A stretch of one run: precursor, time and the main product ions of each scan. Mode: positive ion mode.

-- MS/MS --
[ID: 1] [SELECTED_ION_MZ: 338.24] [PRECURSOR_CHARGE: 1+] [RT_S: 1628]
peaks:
210.1120	7.5
239.2806	8.6
267.0759	7.6
278.1457	20.9
278.9471	9.4
280.2617	10.8
292.1577	25.3
293.1071	20.1
294.0999	35.6
294.9779	12.6
296.1757	20.9
301.9695	7.9
310.1720	23.1
311.2158	9.7
320.1386	100.0
321.1265	42.5
323.0616	9.8
324.0428	22.1

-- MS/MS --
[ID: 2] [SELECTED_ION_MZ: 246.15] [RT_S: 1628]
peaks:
174.9127	7.0
186.1205	13.0
187.1476	15.0
188.0508	10.1
190.0289	60.9
200.1592	14.9
201.0022	6.8
202.1170	20.0
203.0820	16.7
204.0445	23.4
205.1415	7.1
214.9762	23.1
216.2265	9.7
217.0532	12.0
218.1317	23.1
228.0904	100.0
229.0019	26.1
231.1264	28.6

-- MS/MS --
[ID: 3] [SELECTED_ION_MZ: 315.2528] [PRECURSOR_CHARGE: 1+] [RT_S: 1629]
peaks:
185.0250	16.7
241.1116	100.0
259.0072	13.0
297.0888	6.3

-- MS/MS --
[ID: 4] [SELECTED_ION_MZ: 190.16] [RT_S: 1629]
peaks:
108.0441	20.1
120.0699	46.4
120.9793	23.3
132.0043	22.9
133.1279	17.1
134.0773	47.3
135.1306	13.2
135.9879	13.0
145.0130	16.9
146.0016	15.3
148.0524	88.9
149.0154	100.0
154.1093	23.2
161.9821	93.7
171.9285	87.6
172.9499	91.6
175.0388	42.5
176.1297	19.1

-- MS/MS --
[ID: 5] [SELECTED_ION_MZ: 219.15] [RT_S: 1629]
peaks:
135.0679	5.0
136.9626	4.7
148.1920	5.6
150.1958	5.8
161.0063	9.8
173.0076	4.5
174.1124	8.7
175.0230	14.3
176.1440	7.9
177.0582	24.4
178.0200	15.5
189.0828	11.2
191.0298	27.4
200.1393	4.2
201.0437	46.2
201.9828	21.7
203.0868	100.0
204.0946	7.9

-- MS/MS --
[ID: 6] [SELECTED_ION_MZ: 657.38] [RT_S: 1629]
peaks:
222.2180	17.0
435.1942	12.0
438.2141	20.8
443.2500	13.9
465.1912	12.6
481.1672	12.6
529.5527	15.2
576.9917	16.4
588.4783	19.0
598.1409	23.7
601.0859	14.7
610.3500	17.2
613.4448	17.6
614.2332	33.3
621.2516	23.2
639.1597	100.0
639.8205	13.7
640.4781	39.2

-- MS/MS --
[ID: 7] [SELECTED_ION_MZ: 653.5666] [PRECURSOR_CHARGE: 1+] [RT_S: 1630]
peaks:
372.9243	20.1
403.2951	15.7
413.2568	14.8
450.2031	33.2
463.0627	28.2
490.6931	16.3
503.4248	14.0
513.0920	22.3
540.0344	18.9
595.2323	21.7
607.7025	20.8
609.2414	43.0
616.9866	39.0
617.5274	26.3
618.2262	15.5
625.2521	23.0
635.2292	100.0
636.1603	38.0

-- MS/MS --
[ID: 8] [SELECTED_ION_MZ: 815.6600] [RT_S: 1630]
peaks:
325.3076	29.5
409.4405	17.1
466.9752	17.6
491.0087	28.4
553.1744	29.0
559.5256	27.8
687.2595	100.0
699.2584	23.3
725.3660	27.4
755.0318	18.8
755.7455	24.5
757.2511	38.5
757.7972	67.6
771.2825	28.3
773.5279	51.0
777.3110	35.4
779.2229	22.2
797.5713	36.7

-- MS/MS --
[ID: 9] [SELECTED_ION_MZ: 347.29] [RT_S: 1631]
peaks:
174.0844	81.1
214.2043	100.0
245.9720	6.8
274.2730	6.2
276.2246	6.4
288.1820	9.8
289.0609	8.4
291.1323	7.0
301.2021	15.8
302.1869	14.4
303.2804	14.0
304.1758	16.9
305.0851	10.4
311.3005	6.6
319.0783	16.4
320.2329	13.8
329.0681	97.2
330.1203	54.6

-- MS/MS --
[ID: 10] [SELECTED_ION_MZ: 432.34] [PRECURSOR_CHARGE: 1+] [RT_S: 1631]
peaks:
349.0335	5.1
371.4300	8.7
372.1709	6.3
373.0432	10.0
375.2632	4.4
386.0421	7.6
387.1000	9.1
388.2215	15.5
389.1135	5.7
390.4047	10.3
391.2015	29.0
396.0685	5.5
397.1253	5.4
404.3309	10.3
405.2614	5.1
408.9462	13.2
414.1893	100.0
415.2449	32.2

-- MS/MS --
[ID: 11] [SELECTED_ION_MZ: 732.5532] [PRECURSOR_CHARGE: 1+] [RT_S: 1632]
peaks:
269.9737	22.0
400.0548	16.3
423.1902	19.6
442.1396	15.2
476.3761	27.5
494.3140	42.7
496.3192	25.5
604.1051	35.8
607.2030	18.2
631.3851	19.4
664.3108	21.4
686.5027	16.8
688.3467	34.9
704.3138	31.3
713.8171	24.6
714.3663	100.0
715.1560	17.1
717.6544	31.6

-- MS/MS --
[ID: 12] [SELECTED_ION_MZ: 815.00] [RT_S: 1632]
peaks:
439.7209	10.2
450.2542	11.5
463.5313	7.9
508.2771	14.7
646.2183	9.3
687.3856	21.2
746.1854	10.3
754.1213	15.0
754.6398	100.0
756.6461	41.1
757.5725	7.9
771.0427	11.4
773.1899	7.8
778.6101	19.0
784.8965	17.1
795.3836	14.6
796.0972	13.5
796.7678	15.5

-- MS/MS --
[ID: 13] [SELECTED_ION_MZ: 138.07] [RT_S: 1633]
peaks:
55.9905	17.2
80.9031	6.8
82.0230	11.9
84.0081	6.8
94.0359	5.6
95.9001	100.0
110.0756	67.9
119.9684	41.9

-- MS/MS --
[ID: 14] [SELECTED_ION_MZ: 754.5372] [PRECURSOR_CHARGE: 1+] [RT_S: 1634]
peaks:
549.3799	4.2
571.3773	20.0
695.3430	100.0
719.1129	3.2
736.4911	7.1

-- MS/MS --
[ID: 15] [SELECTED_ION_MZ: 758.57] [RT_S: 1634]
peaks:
335.7404	26.7
402.2855	27.0
404.9744	21.4
423.1127	22.3
424.3443	34.2
441.4901	24.8
448.0281	20.9
490.2422	21.4
502.0981	22.9
656.2901	44.7
701.3359	72.5
712.2647	41.1
721.9999	23.5
723.7037	24.3
729.1960	28.1
739.8314	49.3
740.4356	100.0
741.2990	24.4

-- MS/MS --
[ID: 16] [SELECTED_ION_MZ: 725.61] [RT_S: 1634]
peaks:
346.8897	28.1
388.1397	30.4
431.0444	100.0
433.3203	36.2
447.2909	32.9
449.1819	37.2
572.6720	24.6
597.3805	30.4
605.5124	25.0
610.5659	25.1
643.1046	43.4
657.2607	25.1
681.3049	59.2
683.1835	72.8
689.7649	34.5
693.7557	31.3
707.0445	48.1
707.6849	98.1

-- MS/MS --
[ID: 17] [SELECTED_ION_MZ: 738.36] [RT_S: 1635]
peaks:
395.2190	19.1
414.1947	38.4
424.2434	18.5
429.2098	19.6
438.9429	19.1
473.1446	20.8
501.1796	21.9
516.3878	26.8
548.5678	18.0
610.2046	29.3
622.4689	21.8
637.3261	20.5
691.8012	34.1
693.9510	17.8
702.5005	42.4
703.5369	18.0
720.1526	100.0
721.2165	33.5

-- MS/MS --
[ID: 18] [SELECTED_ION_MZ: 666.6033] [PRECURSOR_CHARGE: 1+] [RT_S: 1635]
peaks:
330.9958	17.3
538.3777	21.1
553.2028	21.9
563.3068	16.6
590.5733	15.8
601.9471	24.6
602.4910	19.9
606.3882	20.7
607.3596	29.7
619.7048	30.0
621.2303	19.5
623.3030	23.3
625.4188	26.4
630.6901	17.9
639.3557	42.5
647.9906	45.9
648.4933	100.0
649.4657	87.2

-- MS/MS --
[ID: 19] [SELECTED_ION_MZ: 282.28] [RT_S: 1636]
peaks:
123.1627	5.0
135.0165	8.7
149.0688	9.0
163.0040	7.7
170.0014	5.4
177.0704	4.8
184.0324	4.6
191.0291	5.0
198.0999	5.6
223.1685	4.6
226.0967	8.4
236.0952	9.1
238.1393	4.5
240.0450	5.8
247.1696	81.1
254.1021	8.0
264.1854	31.5
265.1842	100.0

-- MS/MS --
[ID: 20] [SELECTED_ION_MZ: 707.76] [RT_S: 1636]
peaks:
345.3020	27.5
375.3479	27.2
388.3124	27.2
393.2444	48.7
409.3018	36.1
444.2368	33.3
507.3396	36.5
523.8212	21.7
579.3248	40.3
594.4428	32.1
627.3754	23.8
647.3657	57.3
649.9364	22.9
663.3299	25.1
664.3679	34.5
671.5135	54.0
689.2875	100.0
690.1418	67.1

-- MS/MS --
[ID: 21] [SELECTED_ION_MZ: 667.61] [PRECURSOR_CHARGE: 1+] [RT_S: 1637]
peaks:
340.2373	25.1
357.2965	22.0
359.2193	22.7
368.9970	20.6
405.2058	18.1
539.2811	69.7
564.1078	20.8
585.1971	24.0
597.5248	18.0
603.4678	22.0
605.1693	24.9
609.0615	24.8
623.5682	39.6
624.4859	29.8
625.8171	18.2
630.9808	28.8
649.1918	100.0
649.9811	92.2

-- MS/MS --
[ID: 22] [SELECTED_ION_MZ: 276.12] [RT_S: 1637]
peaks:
203.0779	7.0
204.0188	7.5
216.0314	16.5
217.1301	13.9
218.1107	6.9
230.1698	22.4
231.1683	8.1
232.1250	17.3
233.0462	9.4
234.2201	8.6
244.1327	8.0
246.2025	7.7
247.1074	7.1
248.0587	21.5
257.1556	13.4
258.0905	100.0
259.1733	13.4
261.2437	6.3

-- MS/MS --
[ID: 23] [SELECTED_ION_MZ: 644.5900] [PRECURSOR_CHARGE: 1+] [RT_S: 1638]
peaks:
336.9541	27.4
347.1414	28.0
371.0259	17.5
508.7092	19.1
517.1476	45.2
550.4171	16.8
565.2386	21.8
585.4444	19.3
586.0854	26.1
598.4869	24.8
599.2297	24.0
600.3234	18.8
601.2239	36.5
607.0955	17.8
608.2612	20.0
626.2366	100.0
627.0594	72.5
627.5963	49.8

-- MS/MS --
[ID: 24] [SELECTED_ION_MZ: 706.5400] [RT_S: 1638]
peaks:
377.2706	15.2
422.1211	15.9
456.3271	14.4
525.4101	13.9
530.5707	17.8
531.9445	17.0
541.1005	13.9
556.2676	16.8
578.3544	57.9
648.1520	25.5
649.1699	16.7
660.5031	24.8
661.7926	38.8
662.8701	17.7
663.3990	59.1
674.5675	28.7
688.2491	100.0
689.3083	22.2

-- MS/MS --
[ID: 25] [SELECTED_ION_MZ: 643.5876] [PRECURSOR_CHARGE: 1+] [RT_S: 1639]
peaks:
359.3249	14.3
382.1219	17.0
415.4401	20.9
459.2888	15.7
561.2538	27.6
563.9364	17.8
574.9778	29.1
579.0892	19.9
583.3256	18.0
597.0723	20.1
599.2671	14.9
600.2000	62.2
608.2324	15.6
613.3016	23.6
615.1462	15.6
625.1350	100.0
625.6736	54.7
626.5144	61.9

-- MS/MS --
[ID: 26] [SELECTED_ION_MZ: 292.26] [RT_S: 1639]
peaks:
177.9961	4.5
218.1650	6.7
219.1767	100.0
230.2327	4.4
232.0393	8.0
233.1235	9.3
234.1575	5.5
246.0239	13.8
247.1053	6.7
248.1323	8.1
249.1278	6.1
250.0979	5.6
256.1462	4.6
264.1295	12.3
265.1349	8.7
274.0718	63.0
275.1613	26.3
277.0656	5.7

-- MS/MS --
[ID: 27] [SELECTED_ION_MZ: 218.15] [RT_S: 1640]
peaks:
125.8684	18.5
136.0748	12.3
148.1030	12.7
159.0075	17.5
159.9458	11.2
162.1367	16.2
168.0121	13.4
171.9743	20.5
174.0032	23.7
174.9850	28.7
176.0059	28.2
176.9155	29.4
185.9983	18.4
188.1725	15.0
190.0074	55.9
200.0451	100.0
201.0616	39.4
203.1640	29.9

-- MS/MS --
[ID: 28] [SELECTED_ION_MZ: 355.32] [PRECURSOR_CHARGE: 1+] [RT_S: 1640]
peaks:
295.1566	8.6
296.2603	6.6
312.2495	3.1
313.2144	100.0
314.1887	62.7
331.0275	27.6
331.9568	20.9
337.0844	12.0
338.1660	6.9

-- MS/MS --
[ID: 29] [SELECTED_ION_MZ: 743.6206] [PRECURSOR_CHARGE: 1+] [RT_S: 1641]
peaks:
321.0781	8.3
337.2633	12.2
399.1197	17.0
444.3823	8.2
474.4499	8.6
514.5123	10.1
615.3729	19.0
680.9041	12.0
683.1890	12.3
696.8867	14.7
697.4363	12.1
699.1994	22.2
707.1723	63.4
708.3376	10.1
715.2831	14.3
725.3082	100.0
726.1361	17.8
727.5427	18.1

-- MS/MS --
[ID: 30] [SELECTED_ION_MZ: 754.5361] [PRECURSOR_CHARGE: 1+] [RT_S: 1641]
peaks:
293.1586	3.7
351.9890	5.8
541.0360	3.9
571.4636	11.3
572.5301	16.1
579.2451	4.0
622.3713	3.8
627.3751	15.0
667.2230	4.3
694.8566	5.7
695.4091	22.9
696.3657	100.0
708.8746	4.0
711.3024	7.6
714.4465	5.0
719.2010	9.2
737.2053	21.1
737.9263	7.7

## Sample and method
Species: Spheciospongia vesparium
Instrument: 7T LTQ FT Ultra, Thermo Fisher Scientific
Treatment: exhalent seawater
Setting: near-shore hard bottom reef
Material: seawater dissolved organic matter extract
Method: reverse phase LC, positive ESI, FT-ICR
Data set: MetaboLights MTBLS281 - GNPS Sponge exhalent seawater contains a unique chemical profile of dissolved organic matter
